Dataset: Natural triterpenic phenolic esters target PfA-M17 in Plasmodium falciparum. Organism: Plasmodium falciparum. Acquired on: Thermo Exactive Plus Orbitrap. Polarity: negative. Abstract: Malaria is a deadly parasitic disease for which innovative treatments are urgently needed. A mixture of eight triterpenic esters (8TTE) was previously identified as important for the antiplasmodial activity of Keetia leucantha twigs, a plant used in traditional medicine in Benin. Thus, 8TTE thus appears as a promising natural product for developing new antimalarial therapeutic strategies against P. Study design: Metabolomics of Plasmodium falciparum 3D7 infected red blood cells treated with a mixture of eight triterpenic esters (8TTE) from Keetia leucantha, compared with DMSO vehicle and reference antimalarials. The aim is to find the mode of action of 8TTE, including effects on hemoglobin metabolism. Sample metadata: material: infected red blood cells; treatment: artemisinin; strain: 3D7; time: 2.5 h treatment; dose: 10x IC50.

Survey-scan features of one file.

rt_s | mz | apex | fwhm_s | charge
687 | 344.279 | 2.4e6 | 10 | 1
687 | 242.175 | 8.9e5 | 50 | 1
687 | 320.235 | 6.0e5 | 11 | 1
688 | 283.027 | 5.2e5 | 7 | 1
688 | 156.990 | 6.5e5 | 27 | -
689 | 117.019 | 4.7e6 | 2 | -
689 | 218.139 | 3.3e6 | 3 | -
689 | 201.025 | 2.7e6 | 6 | 1
689 | 299.005 | 9.3e5 | 17 | 1
690 | 372.169 | 4.3e5 | 6 | 1
691 | 199.022 | 3.1e6 | 2 | -
693 | 214.987 | 7.7e5 | 6 | 1
694 | 118.022 | 3.9e6 | 6 | 1
694 | 243.011 | 6.6e5 | 6 | 1
694 | 199.022 | 4.6e6 | 5 | 1
694 | 257.027 | 3.2e6 | 5 | 1
694 | 221.003 | 6.6e5 | 7 | 1
695 | 243.048 | 5.0e5 | 6 | 1
695 | 227.053 | 7.1e5 | 7 | 1
695 | 185.006 | 6.4e5 | 16 | 1
696 | 394.656 | 6.9e5 | 8 | 2
698 | 116.928 | 4.7e5 | 17 | -
699 | 218.102 | 1.3e6 | 2 | -
699 | 218.139 | 4.1e6 | 9 | -
699 | 209.058 | 3.0e6 | 14 | -
700 | 117.055 | 5.6e5 | 15 | -
702 | 218.102 | 3.3e6 | 6 | 1
702 | 219.086 | 2.1e6 | 48 | -
703 | 122.024 | 1.5e6 | 6 | 1
705 | 229.056 | 9.2e5 | 42 | 1
706 | 245.033 | 2.8e6 | 39 | 1
706 | 388.269 | 1.7e6 | 30 | -
706 | 390.285 | 6.4e5 | 75 | -
707 | 327.036 | 4.4e5 | 34 | 1
707 | 359.156 | 2.0e6 | 6 | 1
709 | 234.105 | 2.9e6 | 16 | -
709 | 209.058 | 3.6e6 | 10 | -
710 | 211.055 | 1.2e6 | 32 | -
710 | 372.140 | 6.8e5 | 6 | 1
710 | 387.285 | 5.8e5 | 43 | 1
710 | 324.214 | 5.4e5 | 40 | 1
711 | 155.032 | 5.4e5 | 46 | -
713 | 277.128 | 9.2e5 | 35 | 1
713 | 257.087 | 5.4e5 | 44 | -
713 | 273.065 | 1.5e6 | 38 | 1
714 | 262.129 | 1.4e6 | 30 | -
717 | 251.050 | 1.7e6 | 41 | -
717 | 185.021 | 5.6e5 | 54 | -
717 | 213.074 | 5.8e5 | 54 | -
719 | 125.024 | 1.4e6 | 5 | 1
719 | 279.081 | 1.3e6 | 50 | 1
719 | 247.118 | 6.3e5 | 67 | -
720 | 208.074 | 6.7e5 | 43 | -
721 | 277.075 | 5.2e5 | 6 | -
722 | 488.235 | 2.5e6 | 6 | 1
722 | 359.156 | 9.5e5 | 6 | 1
724 | 232.118 | 3.7e6 | 42 | 1
724 | 260.149 | 2.6e6 | 39 | 1
725 | 200.165 | 2.9e6 | 29 | -
726 | 172.097 | 4.7e6 | 30 | -
727 | 373.306 | 9.4e5 | 60 | -
727 | 175.060 | 6.8e5 | 29 | -
727 | 216.159 | 2.0e6 | 45 | 1
728 | 155.071 | 4.5e5 | 20 | -
729 | 121.029 | 2.7e6 | 6 | 1
731 | 356.102 | 8.6e5 | 6 | 1
731 | 211.058 | 4.3e5 | 17 | -
732 | 200.165 | 3.7e6 | 8 | -
732 | 158.118 | 2.9e6 | 35 | -
732 | 235.118 | 1.7e6 | 76 | -
732 | 198.082 | 7.2e5 | 49 | -
732 | 181.071 | 4.4e5 | 75 | -
732 | 138.019 | 9.8e5 | 6 | 1
732 | 183.027 | 4.5e5 | 16 | -
733 | 149.062 | 7.9e5 | 25 | -
733 | 157.086 | 4.3e5 | 84 | -
734 | 200.165 | 4.0e6 | 3 | -
734 | 263.149 | 2.2e6 | 63 | -
734 | 217.107 | 1.9e6 | 92 | -
734 | 174.113 | 8.5e5 | 87 | -
734 | 265.168 | 4.4e5 | 54 | -
737 | 129.055 | 1.5e6 | 28 | 1
737 | 245.138 | 1.3e6 | 62 | -
737 | 131.071 | 1.1e6 | 8 | 1
738 | 332.145 | 8.0e5 | 6 | 1
739 | 283.054 | 5.2e5 | 7 | -
739 | 261.072 | 4.7e6 | 9 | 1
739 | 247.056 | 3.7e6 | 2 | -
739 | 158.118 | 3.2e6 | 37 | -
739 | 152.071 | 1.7e6 | 6 | 1
739 | 243.061 | 1.0e6 | 6 | 1
739 | 228.087 | 5.1e5 | 6 | -
740 | 490.177 | 1.6e6 | 6 | 1
740 | 262.165 | 1.4e6 | 72 | -
740 | 149.062 | 8.4e5 | 10 | -
740 | 194.094 | 6.0e5 | 60 | -
741 | 114.092 | 8.0e5 | 41 | -
742 | 234.134 | 1.5e6 | 62 | -
742 | 115.003 | 5.4e5 | 7 | -
743 | 269.038 | 1.1e6 | 7 | 1
743 | 200.165 | 4.2e6 | 6 | -
743 | 304.077 | 2.2e6 | 7 | 1
743 | 229.046 | 1.8e6 | 6 | 1
745 | 191.092 | 4.2e6 | 5 | -
746 | 131.034 | 2.2e6 | 16 | 1
746 | 149.062 | 8.8e5 | 4 | 1
749 | 318.093 | 2.1e6 | 7 | 1
749 | 245.113 | 5.1e5 | 6 | -
749 | 275.087 | 3.0e6 | 7 | 1
750 | 270.170 | 7.5e5 | 397 | -
750 | 149.062 | 9.0e5 | 20 | -
751 | 173.100 | 4.8e5 | 71 | -
752 | 229.191 | 2.0e6 | 53 | 1
752 | 361.099 | 1.3e6 | 6 | 1
753 | 289.212 | 2.3e6 | 60 | 1
753 | 317.243 | 9.8e5 | 45 | -
754 | 132.030 | 3.6e6 | 2 | -
755 | 138.055 | 3.0e6 | 2 | -
755 | 182.045 | 1.4e6 | 2 | -
755 | 300.217 | 5.6e5 | 26 | 1
755 | 158.082 | 4.8e5 | 28 | -
755 | 334.088 | 4.5e5 | 6 | -
756 | 177.022 | 1.2e6 | 5 | 1
757 | 375.114 | 7.5e5 | 7 | 1
757 | 161.045 | 4.6e5 | 10 | -
757 | 192.095 | 3.1e6 | 2 | -
758 | 257.038 | 1.4e6 | 7 | 1
758 | 176.032 | 6.3e5 | 5 | -
758 | 285.069 | 6.1e5 | 7 | -
758 | 115.003 | 5.6e5 | 6 | -
758 | 356.134 | 4.6e5 | 6 | 1
758 | 123.032 | 3.2e6 | 6 | 1
758 | 351.078 | 3.1e6 | 5 | 1
758 | 373.060 | 8.1e5 | 5 | 1
758 | 365.097 | 7.2e5 | 4 | 1
758 | 158.009 | 7.1e5 | 6 | -
758 | 358.149 | 5.3e5 | 6 | 1
758 | 244.062 | 4.7e5 | 5 | -
758 | 144.066 | 4.5e5 | 7 | -
759 | 192.095 | 3.8e6 | 3 | -
760 | 264.048 | 9.9e5 | 6 | 1
760 | 147.029 | 1.1e6 | 8 | -
760 | 175.031 | 5.7e5 | 6 | -
760 | 161.081 | 5.2e5 | 23 | -
761 | 192.095 | 4.1e6 | 2 | -
761 | 177.076 | 3.1e6 | 7 | -
761 | 157.050 | 1.6e6 | 5 | 1
761 | 229.045 | 8.9e5 | 5 | 1
761 | 363.033 | 6.5e5 | 6 | 1
761 | 191.087 | 5.4e5 | 9 | -
762 | 472.167 | 6.1e5 | 7 | 1
762 | 180.029 | 5.5e5 | 5 | -
762 | 269.038 | 4.7e5 | 6 | -
762 | 191.095 | 4.9e5 | 10 | -
762 | 191.088 | 4.6e5 | 10 | -
764 | 152.071 | 1.2e6 | 6 | 1
765 | 358.124 | 6.1e5 | 8 | -
766 | 177.076 | 3.2e6 | 5 | -
766 | 227.176 | 6.0e5 | 59 | 1
766 | 244.191 | 4.0e6 | 35 | 1
766 | 218.139 | 3.9e6 | 16 | -
766 | 197.079 | 3.9e6 | 6 | -
766 | 133.014 | 3.9e6 | 2 | -
766 | 230.175 | 2.9e6 | 27 | 1
766 | 141.055 | 2.1e6 | 11 | -
766 | 296.183 | 1.3e6 | 10 | 1
766 | 282.206 | 5.8e5 | 28 | 1
766 | 273.094 | 5.8e5 | 12 | -
768 | 191.088 | 5.6e5 | 3 | -
768 | 316.212 | 5.0e5 | 19 | 1
768 | 115.003 | 3.2e6 | 2 | -
769 | 134.017 | 4.6e6 | 2 | -
769 | 245.113 | 1.2e6 | 6 | 1
769 | 215.016 | 1.9e6 | 2 | -
769 | 115.040 | 5.0e5 | 7 | -
771 | 202.108 | 8.9e5 | 7 | -
772 | 275.021 | 2.5e6 | 5 | 1
772 | 215.016 | 2.4e6 | 4 | 1
772 | 243.047 | 1.2e6 | 6 | 1
772 | 289.017 | 9.7e5 | 5 | 1
772 | 274.024 | 6.1e5 | 5 | -
772 | 159.010 | 4.2e5 | 7 | -
774 | 289.036 | 6.1e5 | 4 | -
775 | 229.032 | 9.4e5 | 5 | 1
775 | 257.063 | 4.7e5 | 6 | -
776 | 169.011 | 8.6e5 | 5 | -
776 | 115.040 | 8.6e5 | 14 | -
777 | 259.129 | 9.8e5 | 6 | 1
777 | 175.060 | 9.0e5 | 23 | -
777 | 145.050 | 1.4e6 | 6 | 1
777 | 341.243 | 4.6e5 | 63 | -
777 | 212.056 | 4.2e5 | 5 | -
778 | 261.133 | 3.0e6 | 29 | -
778 | 200.165 | 1.9e6 | 14 | -
778 | 289.165 | 6.1e5 | 39 | -
780 | 302.098 | 1.4e6 | 6 | 1
780 | 332.207 | 7.6e5 | 14 | -
780 | 290.160 | 9.1e5 | 14 | 1
780 | 268.191 | 6.3e5 | 14 | -
781 | 236.022 | 1.6e6 | 6 | 1
781 | 262.128 | 1.1e6 | 16 | -
781 | 147.065 | 1.0e6 | 13 | 1
781 | 131.071 | 6.6e5 | 13 | -
781 | 185.081 | 4.4e5 | 9 | -
781 | 258.206 | 4.4e6 | 13 | -
781 | 244.154 | 3.5e6 | 22 | 1
781 | 202.108 | 2.4e6 | 10 | 1
781 | 390.133 | 1.7e6 | 5 | 1
781 | 216.050 | 8.4e5 | 5 | 1
782 | 218.139 | 3.3e6 | 3 | -
782 | 219.086 | 9.0e5 | 9 | -
782 | 334.088 | 6.0e5 | 5 | -
782 | 404.300 | 4.8e5 | 9 | -
783 | 256.191 | 1.6e6 | 13 | 1
783 | 280.131 | 9.7e5 | 12 | -
783 | 238.084 | 7.4e5 | 10 | 1
783 | 310.199 | 7.0e5 | 7 | 1
783 | 157.050 | 1.3e6 | 9 | 1
783 | 259.210 | 6.9e5 | 12 | -
784 | 210.149 | 6.2e5 | 13 | -
784 | 387.321 | 4.9e5 | 8 | 1
784 | 145.086 | 3.2e6 | 10 | 1
784 | 117.055 | 1.9e6 | 20 | -
784 | 362.119 | 9.4e5 | 4 | 1
785 | 348.103 | 5.9e5 | 3 | 1
785 | 633.124 | 9.8e5 | 11 | 1
788 | 306.065 | 3.5e6 | 7 | 2
788 | 917.217 | 2.4e6 | 5 | 2
789 | 386.094 | 5.5e5 | 6 | 2
790 | 231.061 | 4.6e6 | 3 | -
790 | 245.077 | 2.5e6 | 3 | 1
792 | 188.056 | 4.7e6 | 5 | 1
792 | 232.064 | 5.4e5 | 5 | 1
792 | 378.096 | 4.4e5 | 6 | 1
793 | 145.086 | 2.8e6 | 8 | -
793 | 243.061 | 2.4e6 | 5 | 1
793 | 133.014 | 1.5e6 | 17 | -
793 | 554.121 | 1.2e6 | 6 | 1
795 | 159.065 | 3.8e6 | 9 | 1
795 | 141.055 | 4.5e5 | 10 | -
795 | 404.300 | 4.4e5 | 7 | 1
795 | 310.199 | 4.3e5 | 7 | 1
795 | 145.014 | 4.1e6 | 2 | -
795 | 218.139 | 3.2e6 | 8 | -
795 | 290.213 | 2.4e6 | 9 | 1
795 | 232.118 | 1.2e6 | 29 | -
795 | 276.197 | 9.4e5 | 25 | -
795 | 154.087 | 8.1e5 | 25 | 1
795 | 360.047 | 7.0e5 | 5 | -
795 | 209.058 | 5.5e5 | 25 | 1
795 | 387.321 | 5.4e5 | 10 | 1
795 | 289.217 | 4.8e5 | 10 | 1
796 | 219.086 | 6.6e5 | 3 | -
796 | 161.045 | 6.8e5 | 7 | -
798 | 376.042 | 5.1e5 | 6 | 1
799 | 112.985 | 7.2e5 | 10 | -
799 | 314.232 | 4.3e5 | 22 | -
799 | 127.040 | 2.2e6 | 5 | 1
799 | 376.135 | 2.2e6 | 6 | 1
799 | 166.995 | 9.0e5 | 6 | -
800 | 232.045 | 2.4e6 | 5 | 1
800 | 218.066 | 1.3e6 | 6 | 1
801 | 240.159 | 9.4e5 | 10 | 1
801 | 143.034 | 6.3e5 | 11 | -
801 | 129.019 | 3.8e6 | 6 | 1
801 | 401.337 | 5.0e5 | 17 | 1
802 | 143.071 | 3.7e6 | 12 | 1
802 | 244.154 | 3.6e6 | 21 | -
802 | 244.191 | 2.1e6 | 25 | 1
802 | 245.077 | 2.0e6 | 6 | 1
802 | 131.071 | 1.2e6 | 23 | 1
802 | 219.086 | 7.5e5 | 24 | -
803 | 304.175 | 1.8e6 | 31 | -
803 | 200.165 | 1.2e6 | 28 | -
803 | 187.097 | 1.1e6 | 6 | 1
803 | 280.131 | 1.1e6 | 20 | 1
803 | 200.055 | 7.2e5 | 5 | -
803 | 191.087 | 6.4e5 | 4 | -
803 | 141.016 | 4.5e6 | 29 | -
803 | 242.212 | 3.3e6 | 17 | 1
803 | 364.081 | 1.0e6 | 5 | 1
803 | 316.150 | 9.6e5 | 5 | 1
803 | 243.043 | 6.5e5 | 5 | -
803 | 189.076 | 6.3e5 | 8 | -
804 | 332.207 | 8.0e5 | 24 | -
804 | 197.079 | 1.9e6 | 23 | 1
804 | 156.102 | 1.2e6 | 27 | -
804 | 304.229 | 5.3e5 | 16 | 1
805 | 246.061 | 1.4e6 | 5 | 1
805 | 191.087 | 6.2e5 | 6 | -
807 | 190.054 | 2.2e6 | 5 | 1
807 | 145.050 | 1.7e6 | 11 | 1
807 | 273.094 | 4.5e5 | 9 | -
807 | 230.066 | 9.6e5 | 5 | 1
807 | 206.996 | 7.4e5 | 5 | -
807 | 336.049 | 6.8e5 | 5 | -
807 | 268.191 | 5.5e5 | 24 | -
808 | 228.051 | 1.3e6 | 5 | -
808 | 443.122 | 8.8e5 | 6 | 1
808 | 288.180 | 8.5e5 | 32 | -
809 | 218.139 | 3.5e6 | 11 | -
809 | 473.133 | 8.9e5 | 6 | 1
810 | 175.024 | 5.7e5 | 5 | -
810 | 302.196 | 8.7e5 | 28 | -
810 | 141.091 | 4.6e5 | 39 | -
811 | 274.165 | 2.5e6 | 30 | -
811 | 275.087 | 2.0e6 | 6 | 1
811 | 268.131 | 1.0e6 | 22 | 1
811 | 158.082 | 5.9e5 | 13 | -
811 | 260.149 | 1.3e6 | 28 | -
811 | 125.024 | 4.9e5 | 6 | -
812 | 217.107 | 1.2e6 | 31 | -
812 | 129.055 | 7.5e5 | 12 | -
812 | 272.222 | 5.7e5 | 15 | 1
813 | 275.016 | 3.3e6 | 2 | -
813 | 299.233 | 7.9e5 | 13 | 1
814 | 265.082 | 1.9e6 | 5 | 1
814 | 147.029 | 7.4e5 | 6 | -
814 | 243.123 | 5.4e5 | 8 | 1
814 | 292.175 | 5.1e5 | 19 | -
814 | 168.066 | 4.5e5 | 5 | -
814 | 382.099 | 1.7e6 | 5 | 1
814 | 141.055 | 7.3e5 | 12 | 1
814 | 286.165 | 5.9e5 | 19 | 1
814 | 142.087 | 4.4e5 | 22 | -
815 | 289.164 | 1.5e6 | 18 | 1
815 | 402.009 | 4.0e6 | 5 | 1
815 | 386.032 | 9.9e5 | 5 | 1
816 | 149.008 | 1.1e6 | 5 | -
816 | 604.067 | 4.7e6 | 6 | 1
816 | 191.019 | 1.5e6 | 3 | -
816 | 587.027 | 9.2e5 | 6 | 1
816 | 199.006 | 8.7e5 | 6 | 1
816 | 317.027 | 6.9e5 | 6 | 1
818 | 218.139 | 3.0e6 | 6 | -
818 | 216.050 | 1.9e6 | 3 | 1
818 | 259.056 | 6.6e5 | 5 | 1
818 | 282.019 | 4.6e5 | 5 | 2
819 | 233.102 | 2.6e6 | 3 | -
819 | 245.077 | 8.1e5 | 5 | 1
820 | 115.003 | 1.4e6 | 3 | -
820 | 302.532 | 1.3e6 | 5 | 2
820 | 399.008 | 7.4e5 | 4 | -
820 | 175.097 | 4.4e5 | 13 | -
820 | 376.080 | 2.5e6 | 4 | 1
821 | 741.009 | 2.4e6 | 3 | 1
821 | 368.998 | 1.1e6 | 6 | 1
821 | 205.034 | 1.1e6 | 5 | -
821 | 782.035 | 1.0e6 | 3 | 1
821 | 450.980 | 6.3e5 | 3 | -
821 | 210.981 | 4.3e5 | 5 | -
821 | 168.990 | 4.2e5 | 6 | -
822 | 138.970 | 1.9e6 | 2 | -
822 | 143.071 | 1.7e6 | 4 | -
822 | 552.044 | 6.5e5 | 3 | -
822 | 191.014 | 5.9e5 | 2 | -
822 | 111.008 | 4.9e5 | 2 | -
822 | 916.972 | 4.7e5 | 2 | -
822 | 690.914 | 2.0e6 | 4 | 1
822 | 290.967 | 9.3e5 | 6 | -
822 | 175.019 | 8.6e5 | 3 | -
822 | 174.947 | 5.4e5 | 3 | -
823 | 544.961 | 5.4e5 | 5 | -
823 | 872.842 | 4.3e5 | 5 | -
823 | 274.980 | 4.5e6 | 3 | 1
823 | 173.009 | 2.9e6 | 5 | -
823 | 712.875 | 8.8e5 | 5 | -
823 | 191.022 | 8.6e5 | 9 | -
823 | 308.977 | 6.2e5 | 7 | -
823 | 784.861 | 4.9e5 | 5 | -
823 | 466.930 | 4.2e5 | 6 | -
824 | 536.911 | 3.6e6 | 6 | 1
824 | 377.011 | 8.7e5 | 6 | -
824 | 484.940 | 4.9e5 | 6 | -
824 | 767.421 | 4.4e5 | 5 | -
824 | 127.585 | 1.9e6 | 10 | -
824 | 615.366 | 4.9e5 | 6 | -
824 | 158.949 | 4.4e5 | 9 | -
825 | 614.864 | 3.4e6 | 7 | 1
825 | 173.009 | 3.2e6 | 8 | -
825 | 200.952 | 1.5e6 | 11 | -
825 | 827.372 | 1.0e6 | 6 | -
825 | 915.353 | 1.0e6 | 6 | 1
825 | 366.982 | 8.9e5 | 8 | -
825 | 264.951 | 7.3e5 | 7 | -
826 | 943.384 | 9.8e5 | 5 | 1
826 | 791.329 | 8.1e5 | 5 | 2
826 | 703.347 | 7.1e5 | 6 | -
826 | 174.627 | 6.8e5 | 8 | -
826 | 651.409 | 6.8e5 | 8 | -
826 | 189.076 | 5.9e5 | 7 | -
826 | 579.794 | 5.0e5 | 15 | -
826 | 202.035 | 2.1e6 | 2 | -
826 | 186.935 | 1.3e6 | 6 | -
826 | 626.843 | 7.9e5 | 6 | -
826 | 855.402 | 6.8e5 | 7 | -
826 | 201.411 | 6.0e5 | 15 | -
826 | 879.311 | 4.6e5 | 5 | 2
826 | 553.338 | 4.5e5 | 11 | -
827 | 174.959 | 3.0e6 | 9 | 1
